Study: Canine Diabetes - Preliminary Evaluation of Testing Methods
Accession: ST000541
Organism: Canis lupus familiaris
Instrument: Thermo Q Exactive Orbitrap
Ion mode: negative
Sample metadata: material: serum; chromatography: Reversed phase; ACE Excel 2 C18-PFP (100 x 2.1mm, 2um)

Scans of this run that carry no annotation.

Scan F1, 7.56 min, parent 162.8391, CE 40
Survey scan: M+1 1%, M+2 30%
73.0878: 2 / 77.9818: 2 /
118.9927: 15 / 121.0519: 3 /
162.8390: 100

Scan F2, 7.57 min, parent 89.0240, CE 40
60.9924: 100 / 89.0241: 15

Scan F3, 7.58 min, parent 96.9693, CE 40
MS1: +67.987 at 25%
78.9585: 100 / 96.9691: 17

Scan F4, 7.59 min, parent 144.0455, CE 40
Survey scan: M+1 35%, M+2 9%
59.0132: 1 / 81.9873: 1 /
100.9050: 2 / 104.8668: 2 /
144.0459: 100

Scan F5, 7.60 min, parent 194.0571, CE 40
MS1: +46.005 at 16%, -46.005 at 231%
50.7515: 80 / 60.3832: 79 /
61.2023: 87 / 70.8930: 100 /
72.7771: 83 / 114.6566: 80 /
158.4413: 82

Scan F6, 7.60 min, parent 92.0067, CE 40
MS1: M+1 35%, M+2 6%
65.0139: 100 / 72.9928: 2

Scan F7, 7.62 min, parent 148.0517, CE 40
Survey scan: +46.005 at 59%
76.9693: 83 / 86.0249: 55 /
92.0856: 100 / 94.9805: 75 /
133.9927: 50

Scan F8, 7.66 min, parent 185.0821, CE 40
144.0459: 100

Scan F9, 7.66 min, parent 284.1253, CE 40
92.0814: 75 / 92.0861: 100 /
126.9425: 71 / 155.9623: 71 /
267.0986: 93

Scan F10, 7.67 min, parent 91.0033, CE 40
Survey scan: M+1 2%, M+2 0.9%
86.3584: 100

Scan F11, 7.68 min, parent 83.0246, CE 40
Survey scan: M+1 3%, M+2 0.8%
68.0011: 2 / 83.0247: 100

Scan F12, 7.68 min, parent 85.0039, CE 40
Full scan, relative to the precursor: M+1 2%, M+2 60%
57.9927: 5 / 85.0039: 100

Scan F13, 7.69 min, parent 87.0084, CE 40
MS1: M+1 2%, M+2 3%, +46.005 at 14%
50.4837: 4 / 56.0991: 4 /
59.0131: 5 / 87.0083: 100

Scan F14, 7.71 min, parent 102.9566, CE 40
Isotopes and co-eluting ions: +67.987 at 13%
57.0340: 4 / 59.0133: 100 /
61.9877: 5 / 68.8904: 3 /
68.9143: 3 / 74.9615: 8 /
75.0083: 5

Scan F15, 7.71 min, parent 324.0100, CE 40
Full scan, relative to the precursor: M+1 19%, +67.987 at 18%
92.0837: 4 / 144.0455: 100 /
188.0351: 29 / 256.0217: 4

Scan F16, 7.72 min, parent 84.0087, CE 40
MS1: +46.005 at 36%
68.0010: 100 / 71.0451: 43

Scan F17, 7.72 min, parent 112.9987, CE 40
68.9952: 100

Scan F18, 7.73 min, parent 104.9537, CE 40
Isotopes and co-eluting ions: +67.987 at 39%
53.9360: 100 / 73.0671: 88

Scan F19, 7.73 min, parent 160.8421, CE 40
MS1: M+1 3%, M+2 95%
59.0133: 5 / 71.0137: 2 /
73.0289: 11 / 92.0819: 4 /
92.0867: 3 / 103.9897: 3 /
104.9862: 3 / 132.9805: 3 /
160.8423: 100

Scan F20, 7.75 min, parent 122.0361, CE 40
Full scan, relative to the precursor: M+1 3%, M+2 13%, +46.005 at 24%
61.9879: 100 / 82.0165: 16 /
95.0248: 27 / 106.9392: 13 /
122.0357: 20

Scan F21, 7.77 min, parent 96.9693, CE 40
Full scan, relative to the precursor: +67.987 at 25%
78.9585: 100 / 96.9691: 16

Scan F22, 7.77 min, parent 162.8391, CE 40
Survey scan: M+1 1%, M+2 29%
62.9285: 3 / 88.9640: 3 /
94.9809: 3 / 118.9185: 3 /
118.9928: 18 / 121.0520: 5 /
162.8390: 100

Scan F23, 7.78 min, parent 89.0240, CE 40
60.9924: 100 / 89.0241: 16

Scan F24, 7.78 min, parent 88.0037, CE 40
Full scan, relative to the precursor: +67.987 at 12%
60.9924: 100 / 78.0606: 3 /
88.0037: 37

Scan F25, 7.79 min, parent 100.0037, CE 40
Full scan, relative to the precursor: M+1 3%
72.9925: 100 / 100.0037: 32

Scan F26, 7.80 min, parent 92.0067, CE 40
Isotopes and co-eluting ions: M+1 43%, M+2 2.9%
65.0139: 100

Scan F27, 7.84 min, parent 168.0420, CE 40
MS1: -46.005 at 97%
79.9570: 10 / 96.9599: 100 /
98.9556: 6 / 168.0415: 13

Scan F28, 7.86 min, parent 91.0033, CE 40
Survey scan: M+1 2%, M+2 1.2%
64.6182: 69 / 65.0139: 100 /
73.8440: 66 / 74.3708: 76 /
74.6391: 70 / 88.6343: 73

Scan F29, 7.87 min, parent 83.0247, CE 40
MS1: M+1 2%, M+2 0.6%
68.0009: 2 / 83.0247: 100

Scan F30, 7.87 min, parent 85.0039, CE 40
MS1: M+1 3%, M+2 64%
57.9927: 5 / 68.9554: 1 /
85.0039: 100

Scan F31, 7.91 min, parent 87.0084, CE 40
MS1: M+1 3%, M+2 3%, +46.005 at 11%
51.1438: 7 / 71.0195: 6 /
74.2483: 6 / 75.7413: 6 /
84.5378: 7 / 87.0082: 100

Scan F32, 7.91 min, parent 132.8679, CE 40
56.0285: 2 / 63.9977: 2 /
71.0132: 3 / 78.9587: 3 /
96.9698: 8 / 132.8680: 100

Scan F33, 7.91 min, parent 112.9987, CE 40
68.9952: 100

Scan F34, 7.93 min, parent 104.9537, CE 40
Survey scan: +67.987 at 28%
61.5086: 79 / 62.2762: 66 /
92.0849: 100

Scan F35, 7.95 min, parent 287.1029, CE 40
107.9597: 79 / 151.9570: 81 /
167.0467: 78 / 172.9407: 100 /
238.0228: 95 / 239.9447: 96

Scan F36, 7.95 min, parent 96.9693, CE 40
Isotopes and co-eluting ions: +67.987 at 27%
78.9585: 100 / 96.9691: 15

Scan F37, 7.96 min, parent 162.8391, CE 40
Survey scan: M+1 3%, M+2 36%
118.9931: 30 / 121.0523: 5 /
162.8390: 100

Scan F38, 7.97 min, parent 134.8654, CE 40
79.9570: 7 / 104.0176: 2 /
134.8656: 100

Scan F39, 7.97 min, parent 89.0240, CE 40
60.9924: 100 / 89.0241: 25

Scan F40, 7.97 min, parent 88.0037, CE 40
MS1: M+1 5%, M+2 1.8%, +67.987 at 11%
60.9924: 100 / 75.9754: 4 /
88.0036: 43

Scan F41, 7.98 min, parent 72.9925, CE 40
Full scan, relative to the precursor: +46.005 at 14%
55.4222: 8 / 62.1171: 8 /
72.9926: 100

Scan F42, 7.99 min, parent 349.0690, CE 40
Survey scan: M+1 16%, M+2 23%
62.1189: 59 / 92.0836: 83 /
112.2047: 68 / 128.3263: 69 /
129.2284: 81 / 147.2681: 68 /
325.1208: 100

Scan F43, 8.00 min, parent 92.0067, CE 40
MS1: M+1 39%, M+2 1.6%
65.0139: 100

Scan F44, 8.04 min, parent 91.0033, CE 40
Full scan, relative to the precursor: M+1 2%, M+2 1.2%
51.1374: 82 / 63.3207: 100 /
71.3093: 86

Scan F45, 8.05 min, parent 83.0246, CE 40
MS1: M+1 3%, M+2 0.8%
68.0010: 2 / 83.0246: 100

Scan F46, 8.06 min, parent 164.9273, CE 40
78.9586: 21 / 96.9694: 27 /
108.9373: 27 / 121.0298: 100 /
136.9324: 79 / 164.9279: 6

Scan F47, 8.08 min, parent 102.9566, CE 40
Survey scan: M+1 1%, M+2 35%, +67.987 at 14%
59.0132: 100 / 61.9893: 5 /
62.0031: 5 / 67.9840: 4 /
74.9613: 21

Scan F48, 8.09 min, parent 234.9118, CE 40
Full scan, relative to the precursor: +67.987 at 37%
50.2469: 50 / 52.5264: 48 /
53.6695: 46 / 61.6605: 45 /
62.8754: 47 / 81.7656: 47 /
112.2877: 54 / 138.9297: 100 /
193.7558: 47

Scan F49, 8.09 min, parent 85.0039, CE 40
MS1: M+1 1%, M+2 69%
57.9927: 5 / 85.0039: 100

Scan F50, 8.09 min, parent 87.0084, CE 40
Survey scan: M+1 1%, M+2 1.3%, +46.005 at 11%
58.5549: 5 / 65.0182: 5 /
87.0083: 100

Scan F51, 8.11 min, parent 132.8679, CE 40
61.0097: 2 / 71.0135: 3 /
78.9588: 3 / 94.1130: 2 /
96.9694: 7 / 106.0413: 2 /
132.8680: 100

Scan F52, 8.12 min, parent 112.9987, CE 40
68.9952: 100

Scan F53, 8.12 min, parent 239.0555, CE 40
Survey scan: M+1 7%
59.0130: 100 / 91.0399: 79 /
96.9600: 83 / 136.0288: 65 /
162.1622: 81 / 228.9033: 81

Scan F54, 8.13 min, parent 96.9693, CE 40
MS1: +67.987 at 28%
78.9585: 100 / 96.9691: 16

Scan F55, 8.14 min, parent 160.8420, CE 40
59.0132: 3 / 73.0289: 11 /
81.0139: 3 / 83.0134: 5 /
85.0291: 5 / 92.0852: 4 /
104.9862: 4 / 120.8370: 3 /
132.9807: 5 / 160.8422: 100

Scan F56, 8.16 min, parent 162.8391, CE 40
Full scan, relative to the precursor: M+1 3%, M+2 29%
75.0269: 100 / 92.0844: 3 /
94.9801: 3 / 118.9928: 28 /
159.9273: 3 / 162.8391: 96

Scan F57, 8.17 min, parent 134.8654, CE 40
52.9979: 2 / 65.0140: 2 /
79.9568: 7 / 80.0490: 2 /
93.0341: 2 / 107.0257: 2 /
134.8656: 100

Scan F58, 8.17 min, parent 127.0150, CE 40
82.9892: 100 / 85.0403: 71 /
85.8650: 59 / 92.0847: 62

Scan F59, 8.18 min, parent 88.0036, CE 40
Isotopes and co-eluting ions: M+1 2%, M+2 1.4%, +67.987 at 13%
59.8189: 5 / 60.9924: 100 /
65.1252: 6 / 80.4359: 5 /
88.0036: 53

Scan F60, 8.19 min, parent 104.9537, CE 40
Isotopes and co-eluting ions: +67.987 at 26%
50.5921: 75 / 52.2010: 93 /
58.4957: 88 / 60.1374: 74 /
81.5008: 96 / 92.0861: 100 /
92.8191: 81 / 96.0366: 89

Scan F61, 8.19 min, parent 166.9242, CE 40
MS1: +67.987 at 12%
61.9546: 6 / 63.9967: 5 /
92.0856: 9 / 110.9344: 43 /
121.1460: 6 / 122.0331: 8 /
138.9296: 100

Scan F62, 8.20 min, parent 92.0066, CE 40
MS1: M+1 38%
65.0139: 100

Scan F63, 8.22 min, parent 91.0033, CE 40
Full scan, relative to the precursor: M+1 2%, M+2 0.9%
58.0466: 74 / 65.0139: 100 /
83.9292: 73

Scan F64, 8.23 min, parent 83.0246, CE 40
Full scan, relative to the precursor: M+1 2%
68.0009: 2 / 83.0246: 100

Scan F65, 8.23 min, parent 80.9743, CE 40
79.9571: 100 / 80.9166: 99

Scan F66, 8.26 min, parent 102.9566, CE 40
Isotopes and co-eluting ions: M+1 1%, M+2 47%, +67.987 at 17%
57.0338: 5 / 59.0132: 100 /
61.9877: 8 / 74.9614: 12

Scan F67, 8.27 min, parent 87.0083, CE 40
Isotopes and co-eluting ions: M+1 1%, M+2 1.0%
59.0134: 4 / 70.9626: 5 /
70.9728: 4 / 87.0083: 100

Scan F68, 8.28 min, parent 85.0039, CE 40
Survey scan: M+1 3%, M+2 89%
57.9927: 8 / 57.9952: 1 /
85.0038: 100

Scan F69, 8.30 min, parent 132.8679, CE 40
62.0633: 2 / 71.0132: 2 /
96.9695: 7 / 105.0678: 2 /
124.0301: 2 / 132.8680: 100

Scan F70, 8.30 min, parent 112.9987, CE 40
68.9952: 100

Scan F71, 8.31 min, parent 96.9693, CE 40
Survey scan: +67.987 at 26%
78.9585: 100 / 96.9691: 17

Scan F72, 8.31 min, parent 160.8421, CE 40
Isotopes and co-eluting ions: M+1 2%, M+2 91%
59.0132: 6 / 71.0135: 3 /
73.0290: 13 / 92.0817: 6 /
92.0867: 4 / 104.9860: 4 /
132.9812: 12 / 160.8423: 100

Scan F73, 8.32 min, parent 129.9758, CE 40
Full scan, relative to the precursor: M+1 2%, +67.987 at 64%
52.5247: 3 / 61.9878: 100 /
127.0415: 3

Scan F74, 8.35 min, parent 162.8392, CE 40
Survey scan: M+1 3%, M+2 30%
75.0266: 4 / 92.0827: 6 /
92.0874: 4 / 118.9928: 35 /
121.0523: 4 / 135.1425: 3 /
162.8391: 100

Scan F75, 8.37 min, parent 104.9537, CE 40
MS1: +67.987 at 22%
59.3170: 89 / 64.1502: 100 /
77.8441: 100

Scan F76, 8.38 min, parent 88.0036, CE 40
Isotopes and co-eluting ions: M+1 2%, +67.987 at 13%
60.9924: 100 / 63.9927: 8 /
88.0037: 52

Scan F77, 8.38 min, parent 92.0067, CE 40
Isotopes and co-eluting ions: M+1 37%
65.0139: 100

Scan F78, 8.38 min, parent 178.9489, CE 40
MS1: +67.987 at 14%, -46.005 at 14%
59.0132: 64 / 71.0133: 26 /
84.9907: 13 / 90.9976: 27 /
122.9592: 100 / 134.9884: 17 /
150.9538: 94 / 166.1309: 12

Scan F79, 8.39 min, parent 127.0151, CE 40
82.9458: 100 / 82.9891: 67 /
92.0836: 71 / 127.0150: 78

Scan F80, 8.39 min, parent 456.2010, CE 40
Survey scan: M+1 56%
92.0845: 28 / 129.1382: 19 /
171.1030: 100 / 316.3548: 22 /
322.3585: 19

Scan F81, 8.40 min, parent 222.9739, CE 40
52.3376: 75 / 53.0336: 67 /
57.8061: 56 / 61.6361: 70 /
69.5563: 71 / 70.7892: 59 /
79.9571: 100 / 81.6990: 61 /
103.4623: 65 / 143.0171: 77 /
152.7919: 68

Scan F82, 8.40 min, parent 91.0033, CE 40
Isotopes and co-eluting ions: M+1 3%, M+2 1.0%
72.2250: 100

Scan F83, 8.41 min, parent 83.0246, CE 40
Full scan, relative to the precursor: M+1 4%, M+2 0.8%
68.0009: 3 / 71.9817: 1 /
83.0246: 100

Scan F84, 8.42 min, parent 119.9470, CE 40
57.0860: 3 / 60.8960: 3 /
61.9877: 100 / 62.9172: 4 /
76.0076: 3

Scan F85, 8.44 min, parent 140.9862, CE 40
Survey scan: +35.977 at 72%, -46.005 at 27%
63.0225: 49 / 72.9925: 71 /
82.9537: 100 / 83.0246: 75 /
92.0832: 62

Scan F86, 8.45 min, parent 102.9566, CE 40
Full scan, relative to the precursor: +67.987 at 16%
50.0490: 7 / 57.0338: 9 /
59.0133: 100 / 61.9879: 14 /
74.9613: 26 / 75.0083: 8

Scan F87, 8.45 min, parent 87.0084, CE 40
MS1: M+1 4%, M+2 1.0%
51.2935: 5 / 52.0712: 5 /
87.0083: 100

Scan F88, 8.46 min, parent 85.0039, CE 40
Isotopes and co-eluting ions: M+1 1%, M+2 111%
57.0340: 2 / 57.9927: 5 /
68.9561: 1 / 85.0039: 100

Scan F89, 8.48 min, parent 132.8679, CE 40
92.0840: 3 / 96.9695: 8 /
123.9128: 2 / 132.8680: 100

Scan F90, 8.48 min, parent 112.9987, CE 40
68.9952: 100

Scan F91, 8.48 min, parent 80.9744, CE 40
54.6147: 100 / 67.6122: 93 /
70.8071: 90 / 72.0454: 85 /
76.5422: 92
